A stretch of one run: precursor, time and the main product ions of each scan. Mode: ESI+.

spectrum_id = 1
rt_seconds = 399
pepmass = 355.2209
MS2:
355.222:12
322.320:7
311.236:12
293.214:7
229.164:4
226.255:4
215.127:4
201.086:5
184.069:8
175.072:7
133.102:4
120.067:9
119.086:100
107.086:5
//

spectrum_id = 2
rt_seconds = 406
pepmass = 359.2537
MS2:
359.251:100
357.236:18
302.186:13
301.180:25
277.211:7
257.112:6
245.112:6
173.145:6
159.089:6
153.082:10
143.085:15
120.090:10
119.087:36
97.105:8
//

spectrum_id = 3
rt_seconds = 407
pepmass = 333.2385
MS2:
333.235:100
331.220:10
275.083:7
217.084:9
184.081:9
173.128:8
171.126:7
161.100:10
159.117:9
147.117:10
145.102:8
121.108:8
105.069:8
95.089:9
//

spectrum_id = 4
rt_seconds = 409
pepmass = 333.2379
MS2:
333.238:100
331.211:5
303.235:6
273.219:5
247.112:4
238.012:3
221.149:4
201.160:6
187.128:5
184.070:7
147.109:5
133.095:4
133.068:4
117.069:5
//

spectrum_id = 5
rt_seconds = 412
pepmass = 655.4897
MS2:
357.242:1
347.247:2
346.241:10
345.238:46
335.245:2
334.241:20
333.238:100
331.222:1
327.300:3
291.229:1
184.073:3
//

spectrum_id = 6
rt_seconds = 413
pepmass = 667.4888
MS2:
359.255:5
358.244:4
357.236:20
348.257:6
347.253:30
346.242:22
345.239:100
334.241:2
333.236:12
327.300:2
323.253:2
307.263:2
185.077:3
184.073:42
//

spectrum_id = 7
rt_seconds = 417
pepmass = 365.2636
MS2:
365.264:100
363.251:37
317.180:5
273.148:14
273.122:7
272.144:9
235.132:5
232.124:7
231.114:5
209.113:8
189.164:5
179.069:5
107.054:5
105.072:5
//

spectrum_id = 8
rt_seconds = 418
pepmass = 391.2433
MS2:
391.243:100
389.258:2
351.206:1
350.202:6
349.197:29
331.191:1
275.195:1
248.098:1
184.073:2
163.146:1
159.119:1
125.094:1
125.000:1
//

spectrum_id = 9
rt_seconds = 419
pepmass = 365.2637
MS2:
365.264:62
363.245:100
363.178:10
325.210:7
274.152:22
273.150:60
272.144:16
209.113:37
184.074:12
175.104:6
145.104:7
133.065:6
117.071:11
109.105:6
//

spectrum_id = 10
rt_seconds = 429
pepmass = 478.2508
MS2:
478.250:100
476.420:1
388.202:1
362.184:2
360.169:1
247.127:1
246.125:4
245.118:2
244.112:10
230.095:1
228.092:1
184.074:4
118.074:1
117.070:9
//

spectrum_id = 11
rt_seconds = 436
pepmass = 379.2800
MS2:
379.275:100
377.266:28
377.231:12
363.310:11
306.108:31
288.102:15
273.156:17
260.132:14
231.110:9
175.066:13
133.099:12
117.068:24
117.050:15
115.056:11
//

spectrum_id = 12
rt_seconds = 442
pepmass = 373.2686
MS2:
373.271:100
371.259:4
331.223:6
318.079:7
317.082:13
316.080:66
262.009:3
261.025:5
260.018:16
259.970:3
191.141:8
184.075:4
166.986:3
135.077:3
//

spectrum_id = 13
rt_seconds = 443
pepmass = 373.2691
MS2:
373.268:100
371.216:5
318.081:7
317.085:7
316.079:68
283.274:4
261.002:4
260.017:30
191.141:20
184.077:6
167.993:3
166.993:9
149.088:3
134.053:3
//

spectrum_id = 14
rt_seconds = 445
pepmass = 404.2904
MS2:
404.289:100
402.333:20
366.325:7
337.214:4
324.137:5
286.097:8
239.181:4
184.072:18
173.131:6
173.106:4
159.113:8
135.107:5
121.102:6
119.090:5
//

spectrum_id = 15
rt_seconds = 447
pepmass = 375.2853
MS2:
373.265:64
373.244:56
333.248:25
286.159:22
284.260:22
270.131:40
260.119:22
259.142:23
258.123:22
243.131:23
184.073:70
135.120:24
131.089:51
105.071:100
//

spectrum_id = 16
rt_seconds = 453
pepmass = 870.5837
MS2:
870.586:41
815.506:10
813.507:14
812.512:32
811.510:61
809.493:9
691.509:14
689.522:14
689.459:7
688.522:47
687.519:100
686.508:7
685.500:15
184.074:71
//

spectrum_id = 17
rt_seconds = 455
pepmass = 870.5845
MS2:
870.585:43
815.496:7
814.529:5
813.522:21
812.509:33
811.508:63
691.510:10
690.533:8
689.529:23
688.521:41
687.515:100
685.498:8
485.357:15
184.074:91
//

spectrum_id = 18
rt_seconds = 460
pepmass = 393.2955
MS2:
391.345:43
391.281:73
391.243:80
363.266:45
362.257:33
334.290:47
330.285:37
313.264:33
184.075:100
149.133:33
147.095:38
124.997:33
117.068:59
113.031:31
//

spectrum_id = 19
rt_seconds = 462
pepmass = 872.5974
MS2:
872.598:59
816.527:3
815.528:12
814.527:37
813.524:78
811.513:3
692.509:3
691.534:13
690.536:41
689.532:100
688.516:2
687.519:5
184.073:13
146.984:3
//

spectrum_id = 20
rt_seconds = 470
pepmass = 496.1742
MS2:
496.173:37
494.275:8
418.126:6
379.103:6
378.099:26
315.173:8
300.049:4
262.122:5
248.104:11
184.075:19
167.993:6
120.087:11
119.085:100
117.070:10
//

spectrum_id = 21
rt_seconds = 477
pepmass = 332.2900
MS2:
332.289:100
330.316:5
317.292:10
237.158:6
219.106:5
209.124:6
206.094:5
184.073:26
181.107:8
133.102:9
121.106:7
121.076:7
114.076:6
96.084:6
//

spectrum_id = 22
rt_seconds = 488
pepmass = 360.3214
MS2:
360.319:100
358.339:10
358.227:4
344.244:10
319.209:4
311.235:5
302.231:5
280.256:7
207.170:6
205.174:4
170.991:4
158.954:4
//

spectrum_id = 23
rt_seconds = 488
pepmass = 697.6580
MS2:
362.329:3
361.326:25
360.321:100
184.073:60
125.000:1
//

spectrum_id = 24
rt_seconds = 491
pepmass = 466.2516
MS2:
466.252:100
464.238:1
451.228:1
389.210:1
388.204:2
376.189:1
350.181:1
349.181:3
348.171:3
336.171:1
248.110:1
247.134:1
234.127:1
184.073:1
//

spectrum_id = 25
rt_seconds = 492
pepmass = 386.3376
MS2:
386.338:100
304.256:11
271.234:4
231.174:4
205.159:3
185.078:3
184.073:20
173.131:4
163.151:3
160.119:4
159.118:4
133.105:3
107.082:4
100.115:4
//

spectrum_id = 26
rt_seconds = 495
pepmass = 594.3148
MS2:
594.314:100
591.433:1
478.251:2
360.176:1
310.322:1
246.127:4
245.115:2
244.109:6
235.100:1
230.072:1
218.097:1
130.071:1
118.075:3
117.069:10
//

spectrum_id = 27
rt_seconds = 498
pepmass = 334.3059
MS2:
334.306:100
332.339:4
332.295:5
332.246:4
264.276:6
256.255:9
250.236:6
221.863:3
185.079:3
184.075:21
169.988:7
167.996:43
167.942:3
109.097:4
//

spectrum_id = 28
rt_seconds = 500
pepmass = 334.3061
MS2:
334.308:100
332.236:10
321.332:7
320.207:10
302.240:6
275.250:6
256.262:15
250.255:19
250.228:6
184.071:61
169.981:16
168.994:16
167.994:97
117.068:6
//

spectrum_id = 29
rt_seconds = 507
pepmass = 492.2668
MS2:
492.265:100
490.256:2
389.205:1
388.205:6
376.204:1
375.196:1
374.188:3
362.188:1
361.182:1
360.168:1
305.150:2
184.074:2
133.100:1
117.072:1
//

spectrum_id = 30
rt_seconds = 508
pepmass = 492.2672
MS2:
492.268:100
490.256:2
389.200:2
388.203:6
376.211:2
375.194:2
374.191:2
362.191:1
360.175:2
306.155:3
305.150:11
272.142:1
184.069:2
131.088:1
//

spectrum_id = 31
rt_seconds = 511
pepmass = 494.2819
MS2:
494.282:100
492.269:66
492.168:3
492.119:2
389.196:2
388.210:5
361.187:2
360.174:3
349.175:2
305.147:4
270.311:2
184.074:8
131.083:2
117.069:3
//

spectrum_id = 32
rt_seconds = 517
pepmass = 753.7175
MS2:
725.549:1
695.461:1
666.482:3
572.468:1
571.464:2
543.493:1
542.487:4
390.355:3
389.355:27
388.352:100
185.076:4
184.073:65
146.982:6
//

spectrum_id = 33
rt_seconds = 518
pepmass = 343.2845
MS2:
341.348:3
341.303:3
341.261:3
266.266:2
265.270:11
265.216:2
265.141:1
264.266:60
256.260:5
185.079:5
184.073:100
135.116:1
124.996:3
96.078:1
//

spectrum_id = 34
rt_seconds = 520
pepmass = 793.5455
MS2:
737.477:8
726.563:19
725.558:49
668.495:6
667.485:24
666.485:68
613.487:12
611.461:6
543.496:21
542.483:55
542.415:6
185.075:9
184.074:100
146.982:23
//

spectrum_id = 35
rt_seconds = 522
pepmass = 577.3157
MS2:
577.315:68
537.278:6
536.271:37
536.143:2
535.270:100
535.092:2
507.278:3
477.251:1
476.257:5
475.242:1
463.279:2
343.191:2
305.146:4
//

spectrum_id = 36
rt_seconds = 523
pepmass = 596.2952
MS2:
596.292:100
594.319:34
594.234:5
480.239:5
467.217:6
466.215:13
364.172:7
360.173:5
351.163:5
351.131:4
350.146:14
119.084:7
118.075:5
117.070:43
//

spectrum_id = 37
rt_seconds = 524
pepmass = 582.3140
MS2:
582.315:100
580.302:2
579.323:1
537.277:1
536.263:1
476.231:1
362.185:1
361.174:2
360.168:3
348.178:1
335.166:1
260.112:1
117.070:1
105.071:1
//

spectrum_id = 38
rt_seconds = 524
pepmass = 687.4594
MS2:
687.456:13
484.290:3
483.302:8
388.349:3
332.234:5
331.197:3
311.158:6
293.150:17
277.140:7
262.150:7
261.144:52
260.134:15
259.130:100
184.075:50
//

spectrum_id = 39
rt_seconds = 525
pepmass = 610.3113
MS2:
610.311:100
608.309:7
480.219:5
466.219:3
374.189:3
372.170:4
365.150:2
364.175:5
361.176:10
360.170:14
283.266:6
167.998:3
121.066:3
117.070:10
//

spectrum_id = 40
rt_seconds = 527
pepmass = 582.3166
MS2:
582.314:100
580.301:1
580.235:1
361.175:1
360.172:2
335.162:1
298.276:1
280.266:1
278.276:1
184.077:1
149.099:1
118.079:1
117.072:3
105.072:1
//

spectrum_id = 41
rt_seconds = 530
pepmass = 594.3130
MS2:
594.314:100
592.300:1
362.184:1
361.174:1
360.173:2
117.071:1
//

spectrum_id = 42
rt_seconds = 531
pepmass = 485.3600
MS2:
485.358:100
483.382:6
482.370:8
443.340:4
443.304:6
360.303:5
318.224:5
305.148:4
238.254:5
229.172:4
219.058:4
161.060:4
158.962:4
131.089:4
//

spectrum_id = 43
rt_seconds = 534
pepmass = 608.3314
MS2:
608.331:100
606.386:2
606.307:2
605.400:2
494.242:2
481.236:2
440.310:2
364.173:3
361.189:2
360.181:2
283.261:2
200.954:2
119.083:2
117.070:5
//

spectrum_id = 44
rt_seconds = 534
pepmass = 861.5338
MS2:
727.559:10
726.552:34
725.555:93
668.492:7
667.485:29
666.486:100
666.382:9
543.490:29
543.412:6
542.487:69
542.414:9
185.076:13
184.074:43
146.980:26
//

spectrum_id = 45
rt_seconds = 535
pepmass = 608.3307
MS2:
608.331:100
606.403:1
606.311:2
605.404:2
440.315:1
374.181:1
362.185:1
361.184:3
360.175:8
283.259:2
200.953:1
133.096:1
131.086:2
117.071:2
//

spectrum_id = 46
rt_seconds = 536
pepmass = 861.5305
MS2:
726.557:30
725.560:100
725.409:7
668.456:7
667.484:48
666.483:88
666.365:8
544.493:7
543.495:27
542.490:70
542.380:5
184.074:66
146.984:34
117.068:6
//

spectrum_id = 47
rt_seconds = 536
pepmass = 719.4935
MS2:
719.494:26
605.328:10
577.526:14
381.265:15
379.235:17
364.251:15
349.232:31
334.246:11
333.239:59
310.170:16
309.166:79
306.152:13
305.149:72
184.074:100
//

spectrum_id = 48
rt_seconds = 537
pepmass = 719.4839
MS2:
719.489:16
716.348:9
605.346:15
577.525:10
381.260:11
379.241:9
349.234:19
334.241:14
333.238:55
309.164:46
306.154:13
305.154:32
185.075:15
184.073:100
//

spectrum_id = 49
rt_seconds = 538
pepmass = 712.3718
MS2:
712.370:100
710.378:78
710.212:4
666.497:4
647.408:17
574.494:4
573.490:7
542.482:6
528.456:7
293.146:6
244.110:8
185.076:6
184.073:59
117.072:29
//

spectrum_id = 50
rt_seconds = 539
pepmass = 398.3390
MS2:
398.340:100
396.338:6
381.345:6
366.306:6
311.301:10
213.985:5
192.134:6
190.124:13
185.135:5
174.129:5
161.133:6
159.107:5
157.098:6
95.089:8
//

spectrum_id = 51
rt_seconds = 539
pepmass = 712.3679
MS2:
712.364:100
710.487:4
710.383:41
666.483:5
652.475:5
647.390:5
543.481:3
542.490:7
528.476:4
480.238:3
360.175:6
184.073:52
119.088:3
117.071:11
//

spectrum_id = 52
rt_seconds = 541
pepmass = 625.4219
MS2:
625.423:100
623.350:6
623.025:10
622.336:4
622.033:38
560.272:4
560.208:3
559.486:2
558.490:3
558.023:3
540.005:5
477.981:3
341.209:2
133.101:4
//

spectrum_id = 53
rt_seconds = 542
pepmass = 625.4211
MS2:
625.419:100
623.435:3
623.341:13
623.035:12
622.347:9
622.027:49
560.258:4
559.482:6
558.484:7
558.008:3
540.004:6
477.990:3
455.985:3
325.214:5
//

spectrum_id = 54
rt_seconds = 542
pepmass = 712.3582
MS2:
712.358:100
710.528:2
710.380:11
710.262:3
666.475:2
647.419:4
647.391:3
542.475:2
466.219:2
361.170:2
360.170:4
259.129:2
184.071:9
117.068:11
//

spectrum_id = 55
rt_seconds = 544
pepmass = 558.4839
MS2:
558.485:100
556.485:4
556.428:2
555.487:5
526.351:3
512.357:2
319.319:2
300.285:5
282.289:2
277.146:2
264.260:3
216.923:3
158.959:3
142.925:2
//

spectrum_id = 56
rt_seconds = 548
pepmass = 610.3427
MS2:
610.345:87
608.421:8
608.329:100
608.214:8
607.409:8
443.336:8
442.332:17
283.265:7
263.232:10
245.221:9
200.959:8
131.084:7
111.121:6
106.032:15
//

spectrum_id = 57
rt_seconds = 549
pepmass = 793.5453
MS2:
727.578:7
726.557:24
726.472:8
725.555:76
725.444:7
668.490:13
667.492:40
666.484:100
611.509:9
543.493:37
543.430:9
542.489:77
184.074:63
146.982:42
//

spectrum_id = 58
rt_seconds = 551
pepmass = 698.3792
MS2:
698.376:100
696.526:1
696.456:1
696.376:1
696.289:1
695.457:2
695.135:1
633.519:1
560.249:2
360.158:1
335.161:1
248.130:1
184.075:8
117.075:2
//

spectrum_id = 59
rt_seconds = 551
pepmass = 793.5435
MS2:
735.478:12
727.556:15
726.549:23
725.560:68
668.492:9
667.489:47
667.413:11
666.481:98
611.507:20
611.469:12
543.495:47
542.484:96
184.073:100
146.981:93
//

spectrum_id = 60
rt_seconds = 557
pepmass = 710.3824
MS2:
710.381:100
708.558:1
708.359:2
707.351:1
645.500:1
477.256:1
361.173:1
360.182:2
205.113:1
185.081:2
184.074:4
133.102:1
121.100:1
117.073:1
//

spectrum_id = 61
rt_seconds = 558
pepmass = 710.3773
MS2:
710.378:100
708.509:1
708.366:1
361.180:1
360.172:2
185.076:1
184.073:1
117.071:1
//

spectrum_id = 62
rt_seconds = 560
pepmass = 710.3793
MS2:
710.378:100
708.352:1
361.172:1
360.174:1
184.073:1
117.071:1
//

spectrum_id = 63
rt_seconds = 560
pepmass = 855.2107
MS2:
855.210:100
797.522:1
793.546:2
674.536:2
671.511:2
669.524:2
666.491:2
357.073:2
356.071:1
355.075:2
299.062:1
185.077:2
184.074:19
146.984:1
//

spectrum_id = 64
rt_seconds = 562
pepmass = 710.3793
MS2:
710.378:100
708.369:1
360.176:1
184.072:1
117.071:1
//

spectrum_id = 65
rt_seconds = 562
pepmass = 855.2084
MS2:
855.208:100
853.616:2
852.581:2
794.551:2
793.532:3
671.523:3
669.577:2
669.507:3
666.483:2
542.500:2
356.073:3
355.073:3
184.074:6
146.983:5
//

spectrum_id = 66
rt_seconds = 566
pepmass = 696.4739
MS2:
677.641:2
563.505:1
562.505:9
561.501:39
561.259:2
560.499:100
530.338:2
363.338:4
362.337:9
305.147:3
265.270:1
264.267:6
252.271:2
167.992:1
//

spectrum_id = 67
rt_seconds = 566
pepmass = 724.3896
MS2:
724.390:100
685.441:2
667.484:8
666.477:23
666.396:3
560.506:2
544.478:2
543.492:10
542.492:31
542.365:3
502.489:2
360.163:2
184.074:2
146.980:8
//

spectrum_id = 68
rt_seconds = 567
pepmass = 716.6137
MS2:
716.614:100
714.610:3
714.560:3
714.506:4
714.404:26
713.396:29
713.289:5
712.406:2
560.495:5
529.340:2
386.340:2
232.899:3
184.071:4
164.921:5
//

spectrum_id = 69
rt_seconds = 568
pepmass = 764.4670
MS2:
709.479:13
705.431:14
582.453:9
581.450:26
561.490:17
560.493:49
560.419:10
559.465:9
559.428:8
226.951:91
184.073:22
184.004:9
158.964:100
146.981:73
//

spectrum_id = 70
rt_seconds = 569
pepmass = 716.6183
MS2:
716.614:100
714.525:4
714.403:49
714.339:12
714.235:4
713.390:42
713.305:7
712.411:5
586.518:6
560.492:11
232.905:10
184.075:7
164.922:9
104.057:3
//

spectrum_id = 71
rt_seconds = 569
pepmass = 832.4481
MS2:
832.445:28
830.425:64
829.414:45
828.432:40
649.508:12
647.486:9
645.480:8
560.502:17
294.932:8
226.951:100
184.071:52
158.961:47
146.981:37
117.073:13
//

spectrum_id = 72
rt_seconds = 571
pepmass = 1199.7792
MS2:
1199.787:100
1197.751:7
1197.663:4
794.500:4
725.531:6
586.509:4
576.226:3
352.889:3
226.948:5
219.182:3
200.960:4
//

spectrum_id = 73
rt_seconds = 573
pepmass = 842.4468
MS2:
840.678:11
840.470:100
840.396:27
840.321:12
725.551:25
574.476:11
560.489:20
421.236:14
226.947:27
184.070:24
146.981:20
131.084:26
119.091:20
117.068:23
//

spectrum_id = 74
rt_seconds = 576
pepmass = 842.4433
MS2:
842.437:100
840.541:3
840.434:10
839.598:4
661.526:4
574.498:4
560.507:3
494.242:3
294.872:3
226.937:11
158.963:11
147.096:3
119.090:4
117.076:8
//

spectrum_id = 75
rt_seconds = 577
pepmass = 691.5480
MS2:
691.544:100
689.539:4
689.486:6
574.520:3
563.514:6
562.519:14
407.279:6
352.243:4
351.249:11
226.954:6
226.935:4
216.924:6
184.071:10
158.968:6
//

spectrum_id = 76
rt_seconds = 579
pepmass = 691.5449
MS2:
691.548:100
689.488:4
575.522:8
574.508:7
563.525:4
562.520:9
407.275:9
351.247:25
342.314:4
318.238:4
305.151:6
216.926:5
184.069:6
135.004:5
//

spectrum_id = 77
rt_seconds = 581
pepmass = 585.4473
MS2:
585.443:100
583.535:5
583.468:6
583.425:7
541.443:8
530.394:5
529.375:5
511.360:5
419.330:5
333.166:5
226.960:4
216.911:6
190.897:5
165.133:6
//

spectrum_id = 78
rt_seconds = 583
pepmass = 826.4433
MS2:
826.439:100
824.570:3
646.482:6
645.488:10
641.515:9
640.500:6
574.523:3
360.147:3
226.955:4
226.935:4
216.918:4
184.071:8
146.978:8
117.076:3
//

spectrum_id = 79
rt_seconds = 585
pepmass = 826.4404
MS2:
826.443:100
824.567:3
824.423:3
769.472:3
766.524:3
647.524:3
646.487:3
645.471:7
641.510:4
420.886:2
226.945:3
184.074:5
146.983:7
117.069:3
//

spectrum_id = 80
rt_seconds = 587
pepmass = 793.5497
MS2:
735.480:13
726.538:27
725.560:56
725.462:12
667.493:25
666.478:100
611.496:17
544.482:11
543.489:36
542.483:80
226.952:11
184.073:44
158.967:14
146.982:40
//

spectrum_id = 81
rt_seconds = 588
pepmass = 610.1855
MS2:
418.989:26
357.071:22
356.072:38
355.069:100
310.311:16
303.022:26
300.056:16
299.062:73
285.008:80
281.052:17
268.977:17
240.097:24
239.096:95
167.057:52
//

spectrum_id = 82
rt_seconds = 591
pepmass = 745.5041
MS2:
743.455:6
726.395:5
687.410:8
687.363:5
686.444:22
685.429:54
685.351:13
673.636:9
495.266:6
270.971:9
200.952:15
185.073:5
184.073:100
184.036:9
//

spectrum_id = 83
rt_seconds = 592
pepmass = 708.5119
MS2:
706.517:9
706.456:9
664.454:16
663.452:41
608.395:43
607.389:91
552.334:32
551.329:100
496.265:30
495.264:77
439.200:23
186.079:8
185.070:7
184.077:29
//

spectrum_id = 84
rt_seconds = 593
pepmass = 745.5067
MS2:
742.562:6
742.461:6
687.434:13
686.449:28
685.435:48
685.297:5
673.621:5
607.350:5
441.350:5
319.243:6
270.986:10
200.955:8
185.075:8
184.073:100
//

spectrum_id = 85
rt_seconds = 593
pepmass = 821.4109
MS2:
753.515:3
752.531:3
726.451:3
687.440:12
686.437:48
685.433:100
641.500:3
639.501:4
226.952:5
184.075:5
158.089:3
157.084:6
153.142:3
146.980:5
//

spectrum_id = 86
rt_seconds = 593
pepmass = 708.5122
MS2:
706.514:39
664.461:12
663.453:25
608.397:18
608.322:7
607.388:50
552.329:27
551.330:100
496.267:27
496.202:8
495.265:76
439.209:13
185.077:11
184.071:16
//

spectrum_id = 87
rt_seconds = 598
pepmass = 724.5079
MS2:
687.443:5
686.439:35
685.435:100
666.484:4
590.539:2
589.535:10
588.529:23
551.325:1
543.491:2
542.489:5
146.983:1
//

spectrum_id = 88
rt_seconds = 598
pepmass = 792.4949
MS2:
726.567:9
725.554:17
725.492:12
667.483:20
666.480:24
589.535:16
588.538:31
588.456:9
551.328:13
542.487:25
226.954:59
184.076:16
158.965:100
146.982:22
//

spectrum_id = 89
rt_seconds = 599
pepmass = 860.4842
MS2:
726.568:4
725.567:9
667.482:4
666.485:15
589.533:6
588.538:15
588.481:6
542.490:11
294.940:6
226.951:100
226.891:4
198.129:7
158.964:41
146.983:5
//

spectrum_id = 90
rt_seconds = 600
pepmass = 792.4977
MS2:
726.556:10
725.557:21
725.508:12
667.487:11
666.487:46
663.414:7
589.530:18
588.533:32
543.481:12
542.486:24
226.951:70
184.072:28
158.963:100
146.984:30
//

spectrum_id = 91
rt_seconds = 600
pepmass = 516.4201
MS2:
516.419:100
514.426:2
502.494:2
501.395:2
351.310:2
350.754:2
320.198:2
312.315:2
306.167:2
226.960:2
175.035:2
167.991:2
107.972:2
//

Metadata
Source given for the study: animalia
Instrument: maXis
Preparation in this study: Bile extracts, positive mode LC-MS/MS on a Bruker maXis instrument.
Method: positive mode LC-MS/MS, maXis
Material: bile
Dataset: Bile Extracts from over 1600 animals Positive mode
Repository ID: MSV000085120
